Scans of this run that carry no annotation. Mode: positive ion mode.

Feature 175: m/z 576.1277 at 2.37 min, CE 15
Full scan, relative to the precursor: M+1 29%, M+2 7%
Ion m/z,RA
109.101,179
142.979,191
144.996,152
174.024,1000
175.021,144
181.012,152
208.065,222
218.013,327
218.020,166
224.027,253
237.077,152
310.093,189
362.070,179
397.067,401
401.135,152
402.387,152
429.144,152
536.048,199

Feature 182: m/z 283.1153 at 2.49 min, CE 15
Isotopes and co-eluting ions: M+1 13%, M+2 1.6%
Ion m/z,RA
105.071,63
106.021,60
106.066,68
140.050,62
148.080,54
153.024,54
159.082,75
165.022,60
165.070,82
174.093,52
178.063,53
194.044,56
194.122,100
198.088,72
221.102,128
265.137,66
266.096,82
283.115,1000

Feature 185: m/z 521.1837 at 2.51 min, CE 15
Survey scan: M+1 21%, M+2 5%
Ion m/z,RA
137.059,55
147.045,596
148.049,52
161.061,151
197.100,55
199.079,106
213.092,109
221.936,47
247.151,54
293.156,76
329.173,147
345.117,52
345.152,1000
346.155,86
347.159,50
464.911,59
512.524,89
521.187,85

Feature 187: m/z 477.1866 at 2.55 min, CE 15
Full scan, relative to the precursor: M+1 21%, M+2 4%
Ion m/z,RA
167.074,531
168.076,70
182.097,1000
183.100,130

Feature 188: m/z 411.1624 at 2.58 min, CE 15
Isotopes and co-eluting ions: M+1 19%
Ion m/z,RA
127.006,385
132.083,178
153.024,804
154.027,223
171.035,417
185.070,178
204.043,178
217.104,276
222.051,242
233.015,283
235.096,848
235.129,1000
235.136,257
236.101,196
236.130,201
236.163,286
241.076,531
242.078,264

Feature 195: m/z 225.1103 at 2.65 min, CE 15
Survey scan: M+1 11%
Ion m/z,RA
117.076,775
125.044,565
131.052,565
134.101,517
137.108,921
140.131,598
142.079,501
143.074,517
144.081,549
149.109,759
151.056,630
153.061,565
167.075,889
179.117,872
179.123,1000
181.065,775
184.231,499
199.110,598

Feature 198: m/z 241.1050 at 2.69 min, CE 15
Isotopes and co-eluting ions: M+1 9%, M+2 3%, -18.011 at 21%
Ion m/z,RA
115.056,407
130.064,201
131.089,637
136.079,185
139.053,175
143.074,185
147.093,206
150.056,169
150.061,201
153.040,206
154.080,354
161.977,242
169.083,228
170.062,238
198.090,1000
200.094,376
208.117,201
227.093,360

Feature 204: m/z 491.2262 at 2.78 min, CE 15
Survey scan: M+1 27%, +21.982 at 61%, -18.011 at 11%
Ion m/z,RA
145.066,228
156.096,210
171.081,192
178.056,362
187.113,189
197.095,256
197.133,189
211.149,194
222.043,284
233.135,193
239.146,184
247.115,206
254.057,342
287.143,224
315.087,1000
331.165,301
349.185,217
377.168,264

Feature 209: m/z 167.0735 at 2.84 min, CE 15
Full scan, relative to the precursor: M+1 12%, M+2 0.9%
Ion m/z,RA
114.036,17
114.048,13
115.053,12
120.080,13
124.050,12
128.061,30
129.074,10
139.055,200
140.051,119
140.063,46
141.068,12
143.054,13
150.045,10
152.064,60
153.073,19
154.078,12
165.057,10
167.074,1000

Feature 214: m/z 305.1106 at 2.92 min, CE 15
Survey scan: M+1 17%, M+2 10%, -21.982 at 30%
Ion m/z,RA
108.091,79
143.052,107
144.108,151
147.011,478
147.069,85
147.984,1000
163.008,916
171.015,77
171.996,83
179.003,125
180.070,462
204.080,95
224.059,232
227.069,87
240.108,85
243.092,87
289.091,173
305.112,317

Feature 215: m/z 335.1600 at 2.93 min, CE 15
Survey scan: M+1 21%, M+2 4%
Ion m/z,RA
124.004,194
125.022,1000
125.026,790
130.067,347
155.086,220
173.135,220
176.075,312
185.027,230
190.828,230
190.878,184
192.068,204
209.027,250
209.039,260
209.047,271
215.104,179
281.086,312
289.102,286
302.983,215

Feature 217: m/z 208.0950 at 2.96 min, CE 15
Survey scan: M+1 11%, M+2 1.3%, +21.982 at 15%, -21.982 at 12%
Ion m/z,RA
102.852,846
104.064,569
116.027,477
117.070,646
129.067,646
141.063,691
146.038,677
147.980,554
157.066,631
160.206,523
162.983,492
163.076,662
168.013,477
170.846,1000
174.038,523
175.109,569
175.144,477
202.220,508

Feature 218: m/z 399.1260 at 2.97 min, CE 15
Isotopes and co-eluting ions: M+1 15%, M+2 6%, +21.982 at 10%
Ion m/z,RA
105.072,34
117.072,43
119.088,71
121.067,42
136.076,54
145.064,40
157.991,40
175.993,48
180.071,149
181.087,52
187.008,37
223.095,262
225.012,41
225.080,79
227.125,1000
354.035,40
356.210,52
399.130,64

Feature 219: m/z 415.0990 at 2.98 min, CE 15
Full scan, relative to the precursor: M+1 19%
Ion m/z,RA
109.979,66
122.992,55
128.061,53
129.070,81
138.990,104
147.117,54
159.998,71
160.992,74
174.026,60
182.095,53
195.094,62
199.020,57
223.063,90
234.005,56
239.069,52
309.064,56
355.078,77
415.100,1000

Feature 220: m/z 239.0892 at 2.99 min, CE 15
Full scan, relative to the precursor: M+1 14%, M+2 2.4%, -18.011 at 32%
Ion m/z,RA
131.987,483
133.983,483
135.078,668
137.058,1000
141.073,466
149.097,672
150.909,713
152.063,724
167.073,672
171.868,500
189.095,483
193.101,483
194.077,483
196.046,552
197.078,828
198.092,552
200.013,621
239.090,1000

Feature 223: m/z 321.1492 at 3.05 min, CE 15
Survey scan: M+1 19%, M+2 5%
Ion m/z,RA
105.072,1000
119.049,530
122.974,518
133.982,747
157.066,494
160.012,590
169.108,494
170.099,699
185.938,494
196.021,493
197.018,494
199.109,494
222.090,650
225.979,614
226.103,586
237.047,916
251.062,735
321.148,848

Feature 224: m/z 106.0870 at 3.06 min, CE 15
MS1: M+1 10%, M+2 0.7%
Ion m/z,RA
105.069,1000

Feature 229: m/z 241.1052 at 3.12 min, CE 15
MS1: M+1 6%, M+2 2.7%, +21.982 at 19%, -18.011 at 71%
Ion m/z,RA
107.050,804
112.022,784
125.962,588
128.053,569
132.905,726
153.021,824
153.071,745
155.047,584
167.078,1000
170.019,627
170.090,549
171.079,588
171.092,745
175.005,608
181.083,608
193.059,725
195.120,695
200.125,549

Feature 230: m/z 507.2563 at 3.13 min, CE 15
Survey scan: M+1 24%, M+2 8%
Ion m/z,RA
143.076,214
164.080,135
191.074,192
191.997,161
193.034,124
203.119,150
257.061,120
281.982,120
321.979,131
322.069,128
331.153,180
331.189,161
383.033,131
385.031,135
405.876,131
430.158,199
490.350,267
507.252,1000

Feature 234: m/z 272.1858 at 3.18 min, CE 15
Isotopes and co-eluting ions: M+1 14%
Ion m/z,RA
102.873,514
134.994,586
148.922,514
151.928,414
154.078,1000
156.096,786
157.101,786
167.059,500
168.923,729
182.080,486
182.108,571
191.071,386
196.089,457
201.063,829
213.120,428
230.120,529
231.105,943
237.074,586

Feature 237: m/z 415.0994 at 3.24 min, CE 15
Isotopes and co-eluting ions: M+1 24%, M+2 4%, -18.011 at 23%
Ion m/z,RA
126.970,506
146.072,584
165.876,540
166.005,641
167.032,730
167.085,472
170.063,472
171.081,876
210.182,506
214.235,787
239.067,853
278.160,517
307.223,584
332.361,629
349.297,798
384.088,506
404.280,584
415.098,1000

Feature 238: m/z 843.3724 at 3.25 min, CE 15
Ion m/z,RA
189.966,253
245.209,225
321.956,225
355.011,211
463.872,211
465.162,211
527.552,455
583.103,230
714.045,380
762.511,220
799.834,211
815.130,211
818.800,384
819.466,305
822.875,309
836.452,333
843.361,573
843.375,1000

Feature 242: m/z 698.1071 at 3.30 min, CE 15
Ion m/z,RA
103.063,488
120.081,1000
136.075,602
148.918,457
209.093,473
371.303,473
434.024,457
461.972,503
471.684,449
485.217,597
498.275,581
536.598,488
586.737,503
647.287,651
648.683,535
668.528,651
678.501,620
689.175,496

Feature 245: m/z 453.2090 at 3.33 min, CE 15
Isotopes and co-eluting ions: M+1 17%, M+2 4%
Ion m/z,RA
107.050,569
107.086,634
109.063,397
114.949,401
144.082,448
151.019,606
165.089,467
209.029,354
212.103,383
212.988,450
217.033,448
219.037,373
261.082,625
277.174,597
332.139,411
355.187,383
378.787,383
453.212,1000

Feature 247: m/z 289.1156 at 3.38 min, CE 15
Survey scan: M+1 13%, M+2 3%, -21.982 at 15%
Ion m/z,RA
132.082,389
155.088,457
158.059,486
159.032,350
162.986,399
172.869,340
210.169,457
212.870,369
218.824,399
225.249,379
229.072,505
236.079,350
244.100,331
247.222,438
248.093,356
271.281,418
273.164,515
289.114,1000

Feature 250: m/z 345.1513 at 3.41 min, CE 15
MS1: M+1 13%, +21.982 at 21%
Ion m/z,RA
102.942,322
107.085,411
119.083,384
128.063,669
129.066,420
134.060,348
137.006,366
137.053,438
138.015,312
152.093,384
171.082,1000
171.997,303
180.084,312
195.919,303
209.029,384
226.009,348
268.106,482
302.080,330

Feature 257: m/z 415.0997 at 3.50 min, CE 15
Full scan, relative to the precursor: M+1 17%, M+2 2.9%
Ion m/z,RA
153.070,26
171.079,22
171.083,28
172.085,15
178.170,18
281.078,36
305.074,20
305.086,17
317.076,64
317.085,33
318.081,16
327.007,17
335.078,18
335.090,98
397.089,104
398.087,15
398.099,24
415.100,1000

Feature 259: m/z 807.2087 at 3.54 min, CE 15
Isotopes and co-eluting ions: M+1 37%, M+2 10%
Ion m/z,RA
250.961,82
324.088,61
335.088,77
341.024,66
350.100,94
353.093,108
397.090,62
402.065,69
415.095,1000
416.100,232
416.663,95
430.999,61
447.124,79
616.157,61
620.256,69
680.857,68
708.165,79
725.171,69

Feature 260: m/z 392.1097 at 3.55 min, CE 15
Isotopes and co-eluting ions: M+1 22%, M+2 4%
Ion m/z,RA
117.069,101
128.061,86
129.069,43
143.086,135
153.071,113
157.065,51
171.080,1000
172.081,90
173.059,76
181.050,43
183.063,52
186.221,48
194.995,46
201.050,75
201.060,62
219.064,132
265.071,51
287.164,43

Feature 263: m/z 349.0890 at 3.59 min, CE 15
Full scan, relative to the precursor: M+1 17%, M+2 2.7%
Ion m/z,RA
115.056,1000
145.085,729
169.898,792
170.063,979
185.122,708
194.077,938
196.122,979
214.993,979
215.095,979
228.150,938
230.152,979
253.027,688
267.169,688
287.236,708
295.031,688
310.046,812
311.077,771
326.704,750

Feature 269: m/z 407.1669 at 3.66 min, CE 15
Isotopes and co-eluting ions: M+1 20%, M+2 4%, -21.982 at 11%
Ion m/z,RA
129.070,174
131.965,167
144.079,190
171.081,1000
172.084,167
183.034,194
231.071,167
231.141,605
232.111,178
233.076,205
235.167,200
296.268,167
297.046,264
307.125,171
338.725,264
358.030,182
369.157,198
387.778,182

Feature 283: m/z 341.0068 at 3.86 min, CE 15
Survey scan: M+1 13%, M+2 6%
Ion m/z,RA
143.087,44
158.099,41
171.081,39
199.182,63
213.113,45
217.063,187
218.067,37
221.090,59
224.138,47
231.062,37
240.065,38
255.007,41
260.108,41
261.052,1000
262.053,292
273.337,40
284.969,70
341.006,107

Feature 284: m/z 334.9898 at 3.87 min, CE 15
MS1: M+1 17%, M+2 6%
Ion m/z,RA
108.085,732
149.976,683
173.060,610
177.061,561
189.079,780
199.007,1000
203.070,854
209.027,976
215.000,682
219.086,634
224.015,1000
232.987,683
234.836,610
235.753,610
240.001,805
262.173,610
285.079,634
318.132,683

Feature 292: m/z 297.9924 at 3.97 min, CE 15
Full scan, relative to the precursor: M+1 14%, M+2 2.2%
Ion m/z,RA
105.037,721
107.089,596
118.922,1000
135.835,414
138.996,423
145.065,452
157.099,375
182.094,548
199.121,539
203.866,567
207.997,539
211.125,644
226.013,455
227.106,433
236.197,385
261.137,433
275.151,798
282.122,461

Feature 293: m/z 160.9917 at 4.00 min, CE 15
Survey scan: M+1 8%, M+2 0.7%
Ion m/z,RA
106.041,556
115.054,806
120.264,417
128.068,1000

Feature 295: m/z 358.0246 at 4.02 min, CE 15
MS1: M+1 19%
Ion m/z,RA
105.035,455
106.037,116
148.994,795
149.997,278
150.985,111
152.064,123
164.986,108
183.088,134
192.983,429
210.993,255
215.014,118
218.962,250
226.009,1000
227.011,106
242.984,118
254.004,129
298.996,161
315.194,118

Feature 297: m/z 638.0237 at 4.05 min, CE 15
Ion m/z,RA
141.140,298
184.108,304
198.090,327
214.080,415
232.093,327
240.177,599
244.091,316
425.821,304
453.483,497
463.750,585
474.729,327
483.173,316
521.308,304
526.301,468
543.323,947
569.854,1000
600.310,374
632.040,479

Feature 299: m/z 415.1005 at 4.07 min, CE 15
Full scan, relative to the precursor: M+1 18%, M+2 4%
Ion m/z,RA
108.964,205
113.968,270
169.017,205
197.997,246
198.999,287
205.177,234
217.084,381
218.100,203
231.102,393
238.189,211
287.852,205
294.288,252
334.901,211
334.988,205
335.046,281
344.297,854
362.382,240
415.102,1000

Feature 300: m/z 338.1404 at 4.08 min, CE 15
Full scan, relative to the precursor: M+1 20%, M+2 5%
Ion m/z,RA
111.084,437
113.978,507
115.051,676
152.063,1000
161.996,479
164.101,451
166.007,479
170.076,437
173.028,451
180.058,774
226.008,911
227.008,437
228.082,394
233.080,423
257.046,718
262.128,408
265.168,437
278.945,549

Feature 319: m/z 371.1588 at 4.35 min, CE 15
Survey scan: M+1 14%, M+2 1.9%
Ion m/z,RA
107.085,153
110.978,279
115.983,105
128.002,174
134.104,87
140.987,160
141.019,98
143.087,131
147.994,92
149.134,168
150.136,131
155.997,207
171.081,683
180.109,103
195.136,1000
209.028,264
224.026,142
280.083,203

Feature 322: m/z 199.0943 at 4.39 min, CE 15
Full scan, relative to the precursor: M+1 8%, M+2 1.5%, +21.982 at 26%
Ion m/z,RA
113.967,812
119.869,521
120.955,436
128.061,460
128.067,691
130.911,561
138.965,458
152.810,438
161.817,667
168.941,562
173.058,500
177.853,771
187.785,979
188.993,458
189.029,1000
191.197,542
192.040,625
196.891,417

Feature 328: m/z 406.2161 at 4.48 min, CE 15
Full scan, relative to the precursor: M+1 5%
Ion m/z,RA
146.028,359
147.106,326
162.103,326
169.061,427
169.066,336
190.980,783
195.103,326
232.140,652
233.156,370
239.079,380
242.047,359
243.008,489
256.184,370
297.114,359
321.047,370
323.118,435
326.802,489
406.214,1000

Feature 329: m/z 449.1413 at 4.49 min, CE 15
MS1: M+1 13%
Ion m/z,RA
137.060,337
141.994,133
148.989,186
161.056,123
161.062,165
171.046,167
175.078,170
179.037,231
203.068,419
203.072,1000
204.075,114
257.112,488
273.109,139
274.141,573
274.147,469
275.120,548
276.121,146
395.183,117

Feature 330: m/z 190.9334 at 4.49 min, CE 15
Ion m/z,RA
107.049,787
109.041,426
110.072,918
115.967,475
117.072,492
121.100,327
129.072,327
130.943,322
131.001,803
132.998,279
133.098,376
137.110,361
151.053,558
158.075,656
165.069,1000
168.925,705
175.112,373
189.068,541

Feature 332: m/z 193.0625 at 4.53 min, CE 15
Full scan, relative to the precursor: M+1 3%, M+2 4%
Ion m/z,RA
113.940,439
115.004,370
135.048,833
142.063,500
144.888,407
149.094,556
157.097,722
158.866,424
164.026,553
164.910,444
165.072,1000
165.868,778
167.082,1000
168.818,667
168.952,481
171.939,370
178.075,407
182.798,463

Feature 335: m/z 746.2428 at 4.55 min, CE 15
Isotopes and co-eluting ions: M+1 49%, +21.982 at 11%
Ion m/z,RA
107.087,414
147.997,538
208.055,668
227.056,726
266.060,1000
267.068,695
279.067,751
284.064,446
284.074,825
285.079,446
285.086,400
292.078,841
308.069,449
310.087,726
364.169,491
400.080,995
402.092,731
403.089,823

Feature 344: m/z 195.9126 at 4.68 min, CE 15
Ion m/z,RA
102.000,524
110.072,643
110.976,524
112.986,619
113.966,680
121.952,500
125.058,810
128.063,524
129.064,667
133.959,833
135.079,595
145.081,500
152.062,833
154.064,690
155.090,690
155.118,1000
159.116,619
168.086,976

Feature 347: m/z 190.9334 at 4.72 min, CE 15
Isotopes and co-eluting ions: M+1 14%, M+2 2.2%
Ion m/z,RA
101.039,437
105.069,268
112.957,239
117.949,225
123.043,310
125.017,605
127.032,423
132.904,225
135.043,239
135.927,1000
144.883,338
148.811,225
149.096,408
151.078,423
161.039,479
176.162,253
176.971,366
185.887,239

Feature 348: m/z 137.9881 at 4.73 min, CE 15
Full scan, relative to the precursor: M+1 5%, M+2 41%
Ion m/z,RA
112.144,880
124.078,1000

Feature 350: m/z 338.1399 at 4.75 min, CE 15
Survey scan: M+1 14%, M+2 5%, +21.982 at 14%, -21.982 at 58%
Ion m/z,RA
121.984,420
128.061,283
137.975,383
151.061,494
152.074,1000
163.925,356
171.862,345
176.126,383
187.015,284
193.020,271
196.950,284
217.865,346
223.025,407
231.062,383
247.119,395
264.939,568
279.087,444
295.312,457

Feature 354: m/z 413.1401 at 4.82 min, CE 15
Ion m/z,RA
130.077,254
135.999,272
141.105,240
156.102,207
157.001,242
157.100,319
180.049,308
198.987,213
228.909,248
237.109,1000
246.872,242
256.034,237
268.030,213
325.057,195
361.014,225
362.214,272
367.119,219
403.015,201

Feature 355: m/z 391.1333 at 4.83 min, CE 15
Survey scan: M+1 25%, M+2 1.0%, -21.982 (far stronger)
Ion m/z,RA
127.038,386
129.072,497
148.048,375
149.024,651
169.100,508
171.081,806
175.017,585
185.099,420
187.147,386
210.048,375
251.050,409
257.842,464
281.060,386
296.914,464
329.072,409
353.169,420
377.245,420
391.135,1000

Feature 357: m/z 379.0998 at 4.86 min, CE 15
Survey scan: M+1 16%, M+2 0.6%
Ion m/z,RA
116.944,557
119.869,641
161.098,1000
171.112,633
180.227,654
181.045,710
197.836,571
203.107,710
207.006,515
212.878,710
219.756,613
235.849,501
282.009,515
294.762,794
338.738,668
342.120,543
357.802,543
359.206,515

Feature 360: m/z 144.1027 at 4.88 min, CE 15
Ion m/z,RA
103.946,384
144.104,1000

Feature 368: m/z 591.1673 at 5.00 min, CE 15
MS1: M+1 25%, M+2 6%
Ion m/z,RA
415.136,1000
416.140,235
417.142,50
591.167,98

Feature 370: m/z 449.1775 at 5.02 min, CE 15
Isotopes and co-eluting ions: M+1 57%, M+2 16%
Ion m/z,RA
115.055,133
119.051,124
123.046,116
133.068,113
143.052,193
147.043,92
152.109,86
171.044,193
185.096,159
189.055,1000
190.058,81
228.875,76
274.145,892
275.150,133
275.160,74
328.752,84
439.111,90
449.179,367

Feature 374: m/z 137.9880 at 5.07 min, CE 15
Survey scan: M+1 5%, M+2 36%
Ion m/z,RA
109.290,1000

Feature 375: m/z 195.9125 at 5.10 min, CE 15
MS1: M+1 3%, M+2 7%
Ion m/z,RA
113.962,711
113.966,439
114.964,650
116.967,625
123.043,475
125.071,422
127.054,475
128.062,525
136.118,698
137.024,397
138.074,425
152.062,800
154.063,1000
154.074,725
163.957,450
183.062,425

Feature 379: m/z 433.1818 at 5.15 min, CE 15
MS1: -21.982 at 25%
Ion m/z,RA
108.087,243
123.046,308
137.088,151
160.073,168
171.085,189
185.133,292
191.040,265
230.096,173
249.835,335
257.151,1000
258.155,205
259.145,162
270.111,151
297.121,243
307.142,195
318.823,162
319.978,200
423.399,157

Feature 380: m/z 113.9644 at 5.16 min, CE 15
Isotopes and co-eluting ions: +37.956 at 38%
Ion m/z,RA
113.709,1000

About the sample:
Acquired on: Waters SYNAPT G2-S
